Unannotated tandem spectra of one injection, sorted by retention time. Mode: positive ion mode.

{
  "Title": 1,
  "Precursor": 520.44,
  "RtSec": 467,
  "peakList": {"511.68": 999, "512.36": 435, "475.91": 142, "462.93": 119, "497.62": 105, "391.93": 73, "430.14": 60, "364.98": 31, "326.99": 22}
}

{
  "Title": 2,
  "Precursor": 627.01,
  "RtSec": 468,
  "peakList": {"512.10": 999, "484.11": 172, "480.32": 152, "268.22": 137, "609.16": 85, "467.17": 75, "382.99": 66, "424.85": 59, "529.92": 59, "364.95": 57}
}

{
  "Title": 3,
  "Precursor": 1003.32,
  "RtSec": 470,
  "peakList": {"986.26": 999, "774.30": 314, "593.97": 246, "743.23": 215, "596.17": 186, "661.21": 139, "595.17": 123, "773.15": 90, "744.30": 74, "365.84": 62}
}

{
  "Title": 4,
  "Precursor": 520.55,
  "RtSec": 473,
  "peakList": {"511.74": 999, "475.86": 225, "512.40": 183, "391.90": 62, "463.86": 48, "497.92": 41, "430.11": 30, "476.84": 29, "492.55": 27, "394.37": 27}
}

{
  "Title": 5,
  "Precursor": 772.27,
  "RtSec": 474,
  "peakList": {"618.99": 999, "692.01": 920, "674.07": 891, "489.02": 887, "655.71": 783, "595.08": 513, "656.48": 490, "753.54": 456, "542.90": 311, "529.24": 300}
}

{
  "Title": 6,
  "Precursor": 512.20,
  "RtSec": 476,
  "peakList": {"503.74": 999, "468.46": 636, "484.06": 561, "413.98": 529, "374.05": 514, "502.99": 506, "430.29": 486, "475.98": 481, "416.17": 450, "496.86": 407}
}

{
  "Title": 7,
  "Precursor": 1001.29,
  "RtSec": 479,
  "peakList": {"984.33": 999, "594.17": 665, "772.19": 632, "741.26": 465, "744.09": 253, "364.92": 250, "336.97": 187, "577.20": 169, "528.17": 120, "511.97": 81}
}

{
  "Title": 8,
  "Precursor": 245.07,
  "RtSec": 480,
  "peakList": {"216.90": 999, "119.97": 802, "69.88": 197, "199.81": 108, "245.03": 103, "227.99": 49, "188.88": 35, "130.90": 32, "180.85": 25, "148.03": 23}
}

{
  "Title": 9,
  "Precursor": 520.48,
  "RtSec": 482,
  "peakList": {"511.84": 999, "475.98": 115, "391.76": 107, "512.64": 106, "463.26": 82, "430.28": 54, "455.12": 38, "497.79": 33, "448.85": 24, "492.82": 24}
}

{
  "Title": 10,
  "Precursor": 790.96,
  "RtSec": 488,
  "peakList": {"383.02": 999, "530.17": 770, "383.90": 324, "562.01": 213, "772.82": 131, "677.10": 83, "407.86": 69, "753.55": 63, "414.84": 62, "544.07": 61}
}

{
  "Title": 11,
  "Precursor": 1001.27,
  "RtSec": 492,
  "peakList": {"984.35": 999, "594.18": 300, "772.16": 287, "577.17": 262, "744.28": 231, "741.27": 188, "887.24": 139, "528.03": 135, "724.16": 123, "365.06": 97}
}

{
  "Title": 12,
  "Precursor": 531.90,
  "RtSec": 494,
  "peakList": {"377.01": 999, "228.97": 536, "229.97": 410, "513.10": 403, "302.96": 397, "375.99": 369, "301.99": 318, "400.02": 265, "371.97": 90, "485.17": 82}
}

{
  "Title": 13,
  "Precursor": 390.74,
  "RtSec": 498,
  "peakList": {"148.98": 999, "278.77": 542, "166.76": 390, "260.43": 164, "112.38": 68, "381.86": 46, "361.85": 43, "310.10": 43, "374.35": 38, "317.06": 36}
}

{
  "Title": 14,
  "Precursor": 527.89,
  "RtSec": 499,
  "peakList": {"300.71": 999, "484.38": 559, "420.46": 532, "479.09": 450, "448.72": 446, "364.76": 382, "316.78": 322, "482.83": 269, "474.36": 264, "430.25": 247}
}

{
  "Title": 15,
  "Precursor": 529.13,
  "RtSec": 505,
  "peakList": {"512.09": 999, "484.20": 711, "319.52": 609, "300.61": 604, "179.94": 552, "510.45": 517, "501.38": 497, "441.08": 435, "392.90": 415, "285.78": 377}
}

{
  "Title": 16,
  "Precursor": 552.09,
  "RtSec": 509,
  "peakList": {"439.11": 999, "552.22": 317, "326.57": 247, "440.16": 234, "451.70": 105, "340.95": 85, "453.69": 59, "494.45": 56, "543.15": 54, "533.07": 52}
}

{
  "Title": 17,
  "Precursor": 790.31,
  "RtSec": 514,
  "peakList": {"383.06": 999, "530.19": 610, "512.28": 161, "562.04": 123, "627.22": 98, "417.10": 71, "285.91": 65, "676.94": 64, "727.21": 49, "658.95": 49}
}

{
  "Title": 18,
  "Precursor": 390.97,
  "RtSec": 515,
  "peakList": {"148.99": 999, "278.68": 623, "166.73": 586, "260.34": 140, "346.40": 63, "363.04": 43, "285.77": 33, "345.19": 32, "359.54": 28, "251.24": 25}
}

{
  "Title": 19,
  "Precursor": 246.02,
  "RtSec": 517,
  "peakList": {"216.94": 999, "119.96": 892, "69.89": 281, "217.98": 262, "120.95": 104, "216.26": 62, "200.10": 52}
}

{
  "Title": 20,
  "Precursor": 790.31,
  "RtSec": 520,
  "peakList": {"383.04": 999, "530.15": 444, "772.25": 286, "562.02": 176, "512.05": 149, "677.14": 133, "408.03": 126, "627.00": 124, "365.08": 96, "534.15": 89}
}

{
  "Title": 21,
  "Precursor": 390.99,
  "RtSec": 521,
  "peakList": {"148.98": 999, "278.72": 904, "166.77": 630, "260.44": 161, "361.08": 58, "377.83": 52, "112.72": 49, "129.24": 38, "306.91": 30, "244.99": 21}
}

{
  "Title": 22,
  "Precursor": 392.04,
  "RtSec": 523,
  "peakList": {"148.98": 999, "278.76": 603, "166.71": 528, "260.57": 283, "149.89": 110, "259.54": 63, "167.61": 57, "326.74": 57, "348.25": 50, "362.96": 46}
}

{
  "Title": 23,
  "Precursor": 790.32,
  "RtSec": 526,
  "peakList": {"382.99": 999, "530.12": 558, "562.10": 137, "407.95": 103, "772.28": 90, "512.06": 65, "659.18": 57, "286.06": 55, "627.03": 53, "534.08": 46}
}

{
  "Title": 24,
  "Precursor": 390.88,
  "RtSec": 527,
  "peakList": {"148.96": 999, "166.73": 705, "278.68": 468, "260.55": 110, "382.11": 99, "259.92": 53, "112.53": 45, "329.91": 41, "216.85": 39, "373.82": 39}
}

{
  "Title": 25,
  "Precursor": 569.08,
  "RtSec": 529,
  "peakList": {"522.15": 999, "498.21": 759, "432.44": 302, "533.06": 254, "481.81": 246, "550.10": 223, "540.29": 222, "551.83": 216, "435.87": 201, "524.77": 198}
}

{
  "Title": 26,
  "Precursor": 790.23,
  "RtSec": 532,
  "peakList": {"382.99": 999, "530.10": 541, "562.06": 209, "627.33": 137, "229.01": 91, "285.84": 90, "504.99": 81, "408.15": 68, "772.33": 67, "364.83": 65}
}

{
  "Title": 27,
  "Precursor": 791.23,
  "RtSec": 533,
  "peakList": {"383.06": 999, "530.18": 623, "531.09": 210, "384.02": 194, "562.12": 161, "772.26": 137, "285.97": 111, "676.80": 55, "337.05": 55, "563.00": 54}
}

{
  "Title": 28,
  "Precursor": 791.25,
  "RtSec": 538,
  "peakList": {"383.05": 999, "530.12": 566, "384.06": 218, "562.11": 187, "408.18": 94, "627.13": 91, "772.19": 84, "531.10": 79, "364.80": 66, "563.04": 60}
}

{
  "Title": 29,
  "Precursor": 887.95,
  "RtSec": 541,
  "peakList": {"365.10": 999, "480.21": 751, "772.32": 686, "675.25": 354, "496.05": 326, "478.02": 253, "481.15": 253, "660.18": 195, "364.39": 190, "337.06": 169}
}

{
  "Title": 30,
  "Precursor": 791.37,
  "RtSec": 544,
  "peakList": {"383.07": 999, "530.13": 674, "383.98": 206, "562.05": 186, "531.20": 178, "772.31": 130, "627.24": 100, "286.01": 99, "677.01": 72, "773.20": 68}
}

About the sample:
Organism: Pseudomonas aeruginosa
Mass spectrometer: LCQ Advantage
Sample: strain: PA14; treatment: taurolithocholic acid (TLCA)
Dataset: Biofilm inhibitor taurolithocholic acid alters colony morphology, specialized metabolism, and virulence of Pseudomonas aeruginosa
Repository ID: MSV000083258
